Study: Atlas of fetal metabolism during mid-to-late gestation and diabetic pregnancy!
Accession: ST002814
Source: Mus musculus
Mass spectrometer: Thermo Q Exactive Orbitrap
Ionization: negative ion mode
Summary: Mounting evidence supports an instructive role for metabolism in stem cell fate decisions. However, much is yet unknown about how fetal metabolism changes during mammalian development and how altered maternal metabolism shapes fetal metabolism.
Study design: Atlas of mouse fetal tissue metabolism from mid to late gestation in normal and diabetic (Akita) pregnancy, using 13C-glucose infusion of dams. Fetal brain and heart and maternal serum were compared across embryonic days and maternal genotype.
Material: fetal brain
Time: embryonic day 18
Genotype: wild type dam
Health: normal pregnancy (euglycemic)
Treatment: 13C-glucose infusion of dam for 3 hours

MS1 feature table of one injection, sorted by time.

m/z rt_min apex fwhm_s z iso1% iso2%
224.9140 21.02 1.8e4 173 - - -
276.8999 21.02 1.8e4 179 - - -
174.9726 21.02 8.5e3 146 - - -
178.9738 21.08 2.7e4 160 - - -
182.9963 21.08 1.7e4 42 - - -
234.9433 21.14 3.7e4 159 - - -
194.9507 21.19 1.2e5 163 - - -
176.9402 21.19 2.8e4 149 - - -
288.8851 21.19 1.1e4 149 - - -
260.9223 21.19 1.1e4 149 - - -
200.9557 21.25 6.9e4 160 - - -
292.9147 21.25 1.6e4 149 - - -
300.9148 21.25 1.6e4 153 - - -
258.9465 21.31 1.5e4 153 - - -
206.9357 21.31 1.4e4 156 - - -
208.9521 21.31 1.1e4 146 - - -
272.9208 21.31 8.7e3 84 - - -
266.9278 21.36 2.9e4 156 - - -
182.9368 21.42 4.0e4 87 - - -
294.9099 21.42 3.6e4 162 - - -
194.9628 21.42 2.1e4 146 - - -
352.8921 21.42 1.3e4 152 - - -
173.9684 21.42 1.2e4 160 - - -
328.8858 21.42 1.2e4 142 - - -
94.9817 21.48 9.9e3 160 - - -
232.9355 21.48 9.6e3 142 - - -
254.9296 21.54 2.1e4 146 - - -
234.9311 21.54 2.0e4 159 - - -
252.9421 21.60 2.3e4 156 - - -
156.9470 21.60 9.3e3 132 - - -
251.9457 21.66 2.1e4 176 - - -
118.9497 21.66 1.8e4 176 - - -
294.9222 21.66 9.5e3 132 - - -
123.9446 21.77 2.5e4 38 - - -
154.9579 21.83 4.9e4 180 - - -
184.9881 21.83 1.5e4 111 - - -
165.9415 21.83 1.2e4 153 - - -
198.9479 21.89 1.4e4 173 - - -
255.9171 21.89 1.4e4 169 - - -
133.0124 21.89 9.1e3 41 - - -
152.9253 21.94 1.1e4 132 - - -
154.9704 22.00 3.9e4 156 - - -
234.9556 22.00 1.1e4 142 - - -
248.9261 22.00 1.0e4 149 - - -
370.8909 22.00 9.8e3 142 - - -
183.0278 22.06 4.4e4 34 - - -
182.8969 22.06 3.2e4 62 - - -
243.9790 22.06 2.9e4 331 - - -
185.0265 22.06 1.5e4 97 - - -
184.8924 22.06 1.1e4 66 - - -
505.9853 22.06 1.0e4 169 - - -
232.9480 22.12 2.1e4 156 - - -
96.9584 22.12 1.3e4 235 - - -
245.9760 22.12 1.1e4 207 - - -
288.0688 22.18 2.0e4 173 - - -
190.9171 22.18 1.4e4 149 - - -
138.9811 22.18 1.3e4 211 - - -
284.0470 22.18 1.1e4 159 - - -
272.9151 22.18 9.0e3 114 - - -
300.9030 22.23 1.5e4 159 - - -
354.0401 22.23 1.0e4 149 - - -
276.9249 22.29 1.3e4 146 - - -
372.8744 22.29 1.3e4 152 - - -
240.0208 22.29 1.2e4 135 - - -
75.9929 22.29 1.1e4 174 - - -
388.0273 22.29 8.8e3 132 - - -
250.9462 22.35 1.9e5 179 - - -
168.9593 22.35 4.5e4 149 - - -
192.9742 22.35 2.2e4 156 - - -
212.9488 22.35 2.0e4 153 - - -
112.9342 22.35 1.3e4 121 - - -
268.9188 22.35 1.2e4 146 - - -
152.9817 22.40 3.3e4 153 - - -
74.9921 22.52 7.0e4 184 - - -
312.9086 22.52 1.4e4 149 - - -
100.0023 22.52 1.2e4 214 - - -
224.9462 22.52 9.7e3 149 - - -
152.9694 22.52 8.7e3 135 - - -
90.9696 22.57 2.1e5 184 - - -
176.9341 22.57 4.9e4 158 - - -
134.9593 22.57 4.6e4 177 - - -
114.9498 22.57 4.5e4 184 - - -
148.9600 22.57 3.2e4 142 - - -
172.9749 22.57 1.9e4 135 - - -
76.9897 22.57 1.4e4 181 - - -
125.0226 22.57 1.0e4 214 - - -
156.9413 22.63 1.9e5 156 - - -
140.9637 22.63 1.3e5 159 1 12 15
222.9135 22.63 1.2e5 155 - - -
180.9564 22.63 9.9e4 163 - - -
268.0697 22.63 3.8e4 149 - - -
123.9446 22.63 3.1e4 14 - - -
280.9041 22.63 2.8e4 152 - - -
158.9742 22.63 2.5e4 159 - - -
113.0338 22.63 2.4e4 148 - - -
132.9825 22.63 2.3e4 145 - - -
188.9527 22.63 2.2e4 135 - - -
305.9924 22.63 2.0e4 152 - - -
256.8892 22.63 1.9e4 124 - - -
214.9321 22.63 1.9e4 139 - - -
